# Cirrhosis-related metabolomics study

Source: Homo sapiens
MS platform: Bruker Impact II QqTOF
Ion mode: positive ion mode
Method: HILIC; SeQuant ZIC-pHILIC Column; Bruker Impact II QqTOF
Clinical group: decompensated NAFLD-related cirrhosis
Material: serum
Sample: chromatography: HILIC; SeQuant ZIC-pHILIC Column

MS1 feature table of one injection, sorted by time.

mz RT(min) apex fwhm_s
863.013 17.22 1.3e3 24
301.094 17.22 1.2e3 19
128.959 17.22 6.7e2 18
654.068 17.22 6.2e2 15
344.992 17.22 5.5e2 60
952.022 17.27 2.0e3 48
747.514 17.27 1.6e3 48
706.509 17.27 1.4e3 21
629.107 17.27 1.3e3 18
870.519 17.32 1.4e3 51
165.019 17.32 9.4e2 39
997.697 17.37 8.1e2 36
866.367 17.37 6.8e2 33
557.007 17.37 5.9e2 51
201.017 17.37 5.6e2 27
1000.535 17.42 2.5e3 39
590.013 17.42 2.2e3 48
912.025 17.42 1.6e3 42
893.366 17.42 1.3e3 39
283.022 17.42 1.1e3 36
943.028 17.42 1.0e3 45
1003.038 17.42 8.8e2 24
970.363 17.42 8.7e2 39
708.001 17.42 6.9e2 36
913.016 17.42 6.9e2 39
888.357 17.42 6.8e2 36
543.993 17.42 6.6e2 42
986.526 17.42 6.5e2 30
943.692 17.42 4.9e2 30
878.027 17.47 1.8e3 42
920.366 17.47 1.7e3 30
1002.368 17.47 1.5e3 36
960.032 17.47 1.4e3 39
843.370 17.47 1.2e3 30
436.021 17.47 1.1e3 39
269.129 17.47 1.1e3 27
915.692 17.47 9.7e2 36
796.527 17.47 9.2e2 30
789.021 17.47 9.0e2 42
514.929 17.47 8.5e2 32
529.030 17.47 6.2e2 42
916.029 17.47 6.2e2 33
549.014 17.47 6.0e2 45
839.031 17.47 5.9e2 24
269.109 17.47 5.7e2 21
870.368 17.52 2.4e3 27
556.018 17.52 2.1e3 33
893.031 17.52 1.9e3 36
898.037 17.52 1.8e3 30
870.700 17.52 1.6e3 27
838.362 17.52 1.4e3 39
205.013 17.52 1.4e3 36
871.025 17.52 1.1e3 45
975.702 17.52 9.6e2 27
811.029 17.52 9.5e2 35
163.040 17.52 7.4e2 42
790.003 17.52 6.8e2 18
625.996 17.52 6.2e2 30
228.992 17.52 5.7e2 69
783.690 17.52 5.5e2 24
515.314 17.52 5.4e2 30
921.369 17.52 4.4e2 15
952.372 17.57 2.5e3 27
897.703 17.57 2.3e3 27
979.707 17.57 1.8e3 36
975.035 17.57 1.7e3 36
980.032 17.57 1.6e3 36
952.705 17.57 1.5e3 27
975.366 17.57 1.2e3 36
866.033 17.57 1.1e3 39
503.004 17.57 1.1e3 54
447.027 17.57 1.0e3 35
529.036 17.57 7.4e2 24
998.033 17.57 7.1e2 33
597.202 17.57 7.0e2 33
970.690 17.57 7.0e2 36
788.364 17.57 6.9e2 33
816.364 17.57 6.3e2 24
911.521 17.62 1.8e3 48
947.699 17.62 1.6e3 36
865.696 17.62 1.5e3 36
925.374 17.62 1.4e3 30
667.008 17.62 1.3e3 51
815.696 17.62 1.3e3 30
993.525 17.62 1.0e3 45
898.368 17.62 9.2e2 30
925.709 17.62 8.7e2 27
833.691 17.62 7.5e2 39
764.030 17.62 7.1e2 42
146.024 17.62 7.0e2 42
943.359 17.62 6.6e2 36
998.365 17.62 5.8e2 27
829.516 17.67 1.4e3 54
268.928 17.67 8.6e2 18
1003.374 17.67 6.8e2 15
228.988 17.67 5.6e2 24
838.696 17.72 1.2e3 36
948.364 17.72 9.2e2 30
714.525 17.72 7.0e2 39
921.029 17.72 6.6e2 32
83.051 17.72 6.4e2 48
104.984 17.77 1.8e3 48
893.696 17.77 9.3e2 39
240.973 17.77 5.8e2 48
870.017 17.82 2.6e3 48
128.959 17.82 6.5e2 33
591.008 17.82 5.7e2 54
889.024 17.82 4.9e2 39
971.027 17.82 4.7e2 18
945.011 17.87 8.7e2 21
135.008 17.87 4.7e2 12
810.015 17.91 1.3e3 15
781.010 17.91 9.4e2 32
960.014 17.91 8.9e2 15
933.023 17.91 7.4e2 12
769.014 17.96 2.4e3 12
687.015 17.96 2.2e3 12
728.013 17.96 2.1e3 18
646.012 17.96 1.5e3 15
851.018 17.96 1.3e3 12
721.512 17.96 9.8e2 12
941.012 18.01 1.8e3 15
687.995 18.01 1.7e3 12
769.997 18.01 1.6e3 15
368.982 18.01 1.5e3 21
736.000 18.01 1.2e3 12
942.001 18.01 1.0e3 12
803.995 18.01 8.6e2 12
874.980 18.06 2.1e3 18
352.968 18.06 1.6e3 32
748.970 18.06 1.3e3 18
736.977 18.06 9.7e2 12
818.988 18.06 9.6e2 12
721.987 18.06 9.2e2 12
688.978 18.06 8.1e2 21
737.970 18.06 6.7e2 15
860.963 18.11 2.1e3 18
188.960 18.11 1.6e3 31
666.968 18.11 1.5e3 21
890.947 18.11 1.2e3 18
654.979 18.11 9.9e2 21
846.953 18.11 9.9e2 21
808.948 18.16 1.6e3 24
682.945 18.16 1.1e3 21
584.962 18.16 1.1e3 24
958.945 18.16 9.1e2 15
682.977 18.16 8.2e2 15
420.955 18.16 7.6e2 29
502.960 18.21 1.8e3 24
876.939 18.21 1.5e3 18
824.922 18.21 9.9e2 21
862.926 18.21 8.7e2 15
892.917 18.21 7.0e2 18
712.930 18.26 2.4e3 21
106.955 18.26 1.4e3 35
742.916 18.26 1.4e3 15
764.948 18.26 1.2e3 21
518.932 18.31 1.9e3 22
660.917 18.31 1.9e3 21
600.938 18.31 1.4e3 24
698.911 18.31 1.1e3 17
662.917 18.31 8.8e2 18
714.890 18.31 8.3e2 14
648.901 18.31 8.2e2 14
140.943 18.31 6.9e2 18
272.963 18.31 6.4e2 27
668.926 18.31 5.8e2 17
498.909 18.31 5.4e2 22
586.916 18.31 5.3e2 16
564.897 18.36 2.3e3 19
578.913 18.36 2.0e3 23
646.900 18.36 1.7e3 16
496.909 18.36 1.6e3 20
616.911 18.36 1.5e3 20
288.936 18.36 1.1e3 28
436.929 18.36 9.0e2 28
580.914 18.36 9.0e2 14
580.875 18.36 8.5e2 19
468.919 18.36 7.8e2 24
400.930 18.36 7.6e2 19
662.879 18.36 6.0e2 14
304.911 18.36 5.9e2 22
758.892 18.36 5.8e2 15
204.934 18.41 2.0e3 28
368.941 18.41 1.9e3 31
318.926 18.41 1.5e3 25
384.916 18.41 1.4e3 23
632.882 18.41 9.7e2 22
332.903 18.41 8.6e2 19
272.922 18.41 7.0e2 19
302.912 18.46 2.6e3 26
534.907 18.46 1.6e3 16
414.905 18.46 1.0e3 19
484.894 18.46 5.0e2 10
550.881 18.49 1.4e3 16
482.893 18.49 1.0e3 21
566.900 18.49 9.1e2 19
236.922 18.49 8.9e2 28
400.891 18.49 6.8e2 16
332.900 18.49 8.7e2 6
452.904 18.49 8.4e2 26
536.864 18.49 5.9e2 6
520.890 18.49 5.5e2 10
220.908 18.50 9.7e2 24
156.048 18.53 2.3e3 26
288.896 18.53 1.0e3 24
318.886 18.53 6.3e2 17
124.928 18.56 1.3e3 19
246.215 18.58 8.2e2 4
376.940 18.58 4.2e2 8
398.931 18.65 7.0e2 4
368.939 18.65 5.3e2 3
90.981 18.65 4.6e2 3
270.963 18.68 8.8e2 4
272.921 18.73 3.7e2 4
140.074 18.74 7.6e2 25
159.003 18.81 5.5e2 4
173.991 18.84 5.9e2 6
202.975 18.87 8.2e2 4
311.207 18.88 5.3e2 5
157.023 18.93 6.3e2 17
73.069 18.95 6.6e2 2
90.981 18.95 5.3e2 6
175.035 18.99 7.6e2 6
122.930 18.99 4.9e2 2
315.240 19.00 5.5e2 6
125.076 19.01 5.6e2 3
173.992 19.04 5.9e2 12
311.210 19.07 5.3e2 10
155.980 19.07 1.4e3 49
73.068 19.09 5.7e2 6
112.900 19.09 4.3e2 2
311.210 19.13 4.4e2 4
315.241 19.15 6.4e2 11
120.971 19.23 6.8e2 1
173.991 19.23 6.2e2 8
132.107 19.24 4.1e2 2
90.981 19.24 6.0e2 2
187.001 19.26 5.2e2 9
311.207 19.26 6.0e2 10
147.118 19.26 5.9e2 3
116.075 19.27 5.4e2 3
173.991 19.34 7.9e2 11
82.030 19.37 8.6e2 15
217.044 19.39 5.2e2 4
172.996 19.43 4.7e2 3
277.021 19.45 5.1e2 9
116.992 19.46 6.1e2 5
140.073 19.52 1.4e3 4
315.240 19.52 7.2e2 13
175.034 19.59 6.8e2 4
177.013 19.59 4.6e2 3
315.237 19.65 4.5e2 3
246.213 19.67 1.2e3 25
172.996 19.68 5.1e2 7
132.107 19.70 3.6e2 6
315.240 19.72 7.2e2 5
128.076 19.74 5.4e2 4
116.991 19.74 3.5e2 3
73.069 19.74 4.8e2 5
311.208 19.78 7.3e2 15
315.240 19.79 5.9e2 4
125.077 19.80 4.3e2 4
173.991 19.82 7.7e2 40
132.108 19.84 5.3e2 5
72.085 19.84 6.0e2 3
177.013 19.85 5.5e2 2
315.238 19.85 5.4e2 2
116.991 19.86 4.5e2 4
125.076 19.92 5.0e2 2
305.974 19.99 6.0e2 4
329.220 19.99 5.0e2 4
73.069 20.01 6.1e2 2
132.108 20.03 4.7e2 3
125.077 20.09 4.9e2 6
311.209 20.09 8.3e2 27
177.013 20.16 4.6e2 2
159.002 20.17 5.3e2 4
315.239 20.17 7.3e2 28
175.034 20.19 8.2e2 10
217.045 20.22 5.6e2 2
128.076 20.22 5.0e2 2
86.101 20.25 5.7e2 3
132.108 20.27 4.7e2 4
163.024 20.31 5.4e2 5
305.974 20.32 5.9e2 11
173.992 20.34 7.0e2 12
217.044 20.35 4.2e2 3
147.118 20.37 4.3e2 2
277.022 20.39 4.0e2 4
119.095 20.43 4.8e2 5
315.239 20.44 7.1e2 2
305.973 20.47 5.8e2 5
128.075 20.49 5.3e2 3
132.107 20.51 3.9e2 4
311.209 20.52 7.1e2 8
125.076 20.52 4.2e2 4
173.991 20.55 5.4e2 2
175.034 20.55 5.0e2 2
116.991 20.56 4.2e2 4
72.085 20.57 5.0e2 3
217.045 20.57 4.5e2 3
163.024 20.58 5.3e2 5
82.031 20.59 8.6e2 28
315.239 20.59 6.5e2 15
73.069 20.59 4.9e2 2
98.980 20.60 1.5e3 5
140.074 20.62 8.9e2 23
132.108 20.63 4.7e2 4
246.214 20.63 7.0e2 13
173.991 20.63 6.8e2 39
311.205 20.64 7.9e2 4
125.076 20.68 6.1e2 5
163.025 20.72 5.2e2 3
305.975 20.72 6.4e2 5
116.991 20.72 5.7e2 2
175.034 20.78 6.8e2 31
86.101 20.80 5.4e2 2
246.211 20.81 5.5e2 2
125.076 20.83 4.9e2 4
128.076 20.85 6.1e2 6
177.012 20.86 5.2e2 3
159.002 20.89 5.8e2 4
217.045 20.91 6.3e2 12
305.975 20.91 5.9e2 7
125.075 20.91 5.6e2 4
246.213 20.92 6.8e2 6
172.997 20.98 5.1e2 3
311.208 20.99 8.4e2 22
163.025 20.99 5.4e2 11
128.075 21.02 5.4e2 1
132.107 21.03 4.4e2 4
82.030 21.05 9.7e2 10
177.015 21.07 5.6e2 4
315.239 21.08 7.8e2 26
159.002 21.10 6.2e2 7
305.975 21.10 5.7e2 13
246.213 21.10 4.8e2 10
132.107 21.10 4.2e2 4
246.215 21.15 5.7e2 7
125.076 21.18 7.1e2 14
217.046 21.20 5.6e2 5
315.239 21.21 5.9e2 8
159.002 21.23 8.2e2 6
140.074 21.23 5.9e2 5
305.976 21.24 7.8e2 6
128.075 21.25 4.9e2 2
175.034 21.32 5.8e2 13
132.107 21.32 4.1e2 5
329.218 21.32 3.9e2 6
246.214 21.33 6.6e2 12
159.002 21.35 4.9e2 5
116.991 21.36 4.9e2 6
140.074 21.38 6.5e2 7
217.044 21.42 5.0e2 6
173.991 21.44 6.5e2 18
175.034 21.44 7.5e2 8
315.240 21.46 8.6e2 4
329.220 21.46 6.6e2 3
305.974 21.46 6.5e2 13
73.068 21.46 5.3e2 3
132.108 21.48 4.9e2 5
217.044 21.53 3.8e2 4
125.076 21.57 7.7e2 6
177.014 21.59 5.5e2 4
175.034 21.60 6.7e2 13
159.002 21.61 5.6e2 6
329.219 21.63 5.2e2 8
315.241 21.64 6.6e2 14
305.976 21.65 7.2e2 8
217.046 21.66 7.6e2 7
132.107 21.70 4.1e2 5
246.213 21.71 7.1e2 14
125.076 21.73 6.8e2 5
116.992 21.73 5.0e2 2
128.075 21.73 5.0e2 7
140.074 21.75 5.9e2 11
217.044 21.75 4.7e2 3
173.991 21.76 6.7e2 9
311.207 21.80 9.1e2 35
125.076 21.81 7.9e2 2
315.239 21.81 6.1e2 13
173.991 21.85 6.5e2 2
73.069 21.87 5.2e2 2
159.003 21.88 5.5e2 2
125.077 21.90 8.4e2 5
173.994 21.92 4.4e2 3
140.074 21.93 7.2e2 13
132.107 21.94 6.2e2 8
159.002 21.95 5.5e2 4
107.972 21.96 5.7e2 4
116.991 21.96 5.5e2 4
173.992 22.00 6.5e2 7
217.045 22.01 5.8e2 15
305.974 22.04 7.5e2 48
128.076 22.06 5.8e2 9
132.107 22.13 5.2e2 7
125.076 22.13 5.2e2 6
143.060 22.14 4.3e2 2
126.060 22.15 4.5e2 2
